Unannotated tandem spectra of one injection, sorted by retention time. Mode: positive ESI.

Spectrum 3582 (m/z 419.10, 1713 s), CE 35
# s (> 20 %)
287.11
# m (5–20 %)
288.09, 273.22
# w (≤ 5 %)
289.08

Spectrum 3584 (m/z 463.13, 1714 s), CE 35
# s (> 20 %)
301.17
# m (5–20 %)
302.16

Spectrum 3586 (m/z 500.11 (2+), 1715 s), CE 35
# s (> 20 %)
380.10
# w (≤ 5 %)
260.25

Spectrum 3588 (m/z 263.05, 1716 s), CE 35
# s (> 20 %)
216.99
# m (5–20 %)
173.09, 245.12, 201.10, 241.22, 218.00, 238.86, 144.27, 244.22
# w (≤ 5 %)
246.34, 219.21, 227.06, 174.16, 194.11, 233.16, 223.01, 203.49, 231.12, 116.00, 122.88, 118.00, 128.94, 102.07, 125.95, 204.14, 262.73, 163.61

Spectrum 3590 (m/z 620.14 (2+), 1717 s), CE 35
# s (> 20 %)
499.70, 380.01
# w (≤ 5 %)
260.20

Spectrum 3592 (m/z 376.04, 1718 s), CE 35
# s (> 20 %)
307.91
# m (5–20 %)
308.91

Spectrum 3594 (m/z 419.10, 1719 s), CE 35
# s (> 20 %)
287.10
# m (5–20 %)
273.16, 288.08
# w (≤ 5 %)
288.96

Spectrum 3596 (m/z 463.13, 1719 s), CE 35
# s (> 20 %)
301.11
# m (5–20 %)
302.12

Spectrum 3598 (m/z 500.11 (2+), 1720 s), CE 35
# s (> 20 %)
380.11
# w (≤ 5 %)
260.20

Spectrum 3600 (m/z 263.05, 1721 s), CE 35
# s (> 20 %)
216.98, 245.03, 201.15
# m (5–20 %)
239.33, 241.22, 173.16, 246.06, 218.11, 233.29, 145.32, 226.99, 98.00, 223.15, 204.45
# w (≤ 5 %)
218.97, 238.57, 252.88, 142.13, 211.04, 152.94, 152.06, 126.13, 87.26, 255.03, 161.98, 242.99, 186.88, 100.20, 144.39, 155.27, 80.79, 125.06, 235.25, 129.16

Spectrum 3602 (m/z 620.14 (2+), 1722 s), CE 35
# s (> 20 %)
499.71, 379.99
# w (≤ 5 %)
260.12, 380.65

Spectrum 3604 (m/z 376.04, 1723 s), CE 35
# s (> 20 %)
307.92
# m (5–20 %)
308.94

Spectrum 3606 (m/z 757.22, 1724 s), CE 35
# s (> 20 %)
432.98, 287.09, 594.87
# m (5–20 %)
449.13
# w (≤ 5 %)
611.02, 287.78

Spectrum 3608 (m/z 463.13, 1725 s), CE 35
# s (> 20 %)
301.13
# m (5–20 %)
302.10
# w (≤ 5 %)
302.87

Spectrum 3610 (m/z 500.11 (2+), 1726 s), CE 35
# s (> 20 %)
380.08
# w (≤ 5 %)
260.03

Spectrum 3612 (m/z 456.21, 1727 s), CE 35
# s (> 20 %)
338.81, 320.83
# m (5–20 %)
163.04, 438.69, 320.21, 302.93, 263.10
# w (≤ 5 %)
339.71, 144.92, 321.82, 356.10, 420.86, 176.96, 280.06

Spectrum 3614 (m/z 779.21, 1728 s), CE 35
# s (> 20 %)
633.12, 634.12, 347.09
# w (≤ 5 %)
348.14, 635.11, 537.03

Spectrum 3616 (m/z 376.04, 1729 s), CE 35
# s (> 20 %)
307.95
# m (5–20 %)
308.98

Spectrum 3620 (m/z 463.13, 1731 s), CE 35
# s (> 20 %)
301.10
# m (5–20 %)
302.09
# w (≤ 5 %)
285.15

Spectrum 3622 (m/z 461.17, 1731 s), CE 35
# s (> 20 %)
285.12
# m (5–20 %)
286.14
# w (≤ 5 %)
361.25

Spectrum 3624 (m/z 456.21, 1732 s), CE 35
# s (> 20 %)
338.87, 320.81
# m (5–20 %)
320.20, 162.95, 338.27, 302.80, 438.69, 263.04
# w (≤ 5 %)
321.73, 339.91, 145.03, 356.02, 284.70, 280.01, 245.25, 159.09, 438.07, 176.93, 421.05, 163.77

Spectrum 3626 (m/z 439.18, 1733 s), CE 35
# s (> 20 %)
345.96, 318.04, 242.08, 420.25, 260.06, 244.02, 180.23, 341.13, 343.94, 356.99
# m (5–20 %)
422.20, 404.20, 344.85, 351.74, 421.28, 276.25, 318.94, 340.30, 319.74, 393.48, 310.02, 418.76, 395.38, 403.21, 262.05, 256.99, 424.29, 377.16, 306.13, 354.97, 363.07, 342.11, 278.15
# w (≤ 5 %)
402.29, 261.13, 352.72

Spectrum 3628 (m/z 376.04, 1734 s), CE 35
# s (> 20 %)
307.92
# m (5–20 %)
308.99

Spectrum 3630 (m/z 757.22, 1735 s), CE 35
# s (> 20 %)
432.97, 287.09, 594.87
# w (≤ 5 %)
449.11, 611.02, 287.75

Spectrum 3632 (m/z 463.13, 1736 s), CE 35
# s (> 20 %)
301.12
# m (5–20 %)
302.16
# w (≤ 5 %)
285.18

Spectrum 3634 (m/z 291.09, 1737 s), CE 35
# s (> 20 %)
139.01, 123.07, 165.06, 151.00
# m (5–20 %)
273.16, 249.04, 147.13, 140.02, 124.07, 166.19
# w (≤ 5 %)
251.03, 272.56, 274.10, 151.97, 267.01, 169.17, 126.16, 249.97, 217.21, 125.23, 142.14, 245.30, 141.02, 127.07

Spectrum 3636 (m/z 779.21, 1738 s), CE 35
# s (> 20 %)
633.09, 634.12, 347.09
# w (≤ 5 %)
635.07, 348.21, 703.99, 560.33

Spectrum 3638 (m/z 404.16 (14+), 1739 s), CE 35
# s (> 20 %)
224.97, 386.34, 306.96
# m (5–20 %)
207.14, 288.97, 140.05, 368.11, 163.02, 189.08, 385.51, 182.08
# w (≤ 5 %)
369.05, 260.06, 122.01, 123.17, 145.14, 164.10, 240.22, 384.45, 350.19, 242.08, 342.27, 271.00, 144.53, 241.09, 140.95

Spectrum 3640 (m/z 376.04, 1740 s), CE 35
# s (> 20 %)
307.99
# m (5–20 %)
308.95
# w (≤ 5 %)
195.05, 196.10

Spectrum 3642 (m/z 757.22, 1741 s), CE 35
# s (> 20 %)
432.97, 287.11, 594.86
# w (≤ 5 %)
449.10

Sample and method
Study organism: Lotus japonicus
Acquired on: LTQ-FT (Thermo Fisher Scientific)
This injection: tissue: stem; organism: Lotus japonicus; ecotype: B-129
Title: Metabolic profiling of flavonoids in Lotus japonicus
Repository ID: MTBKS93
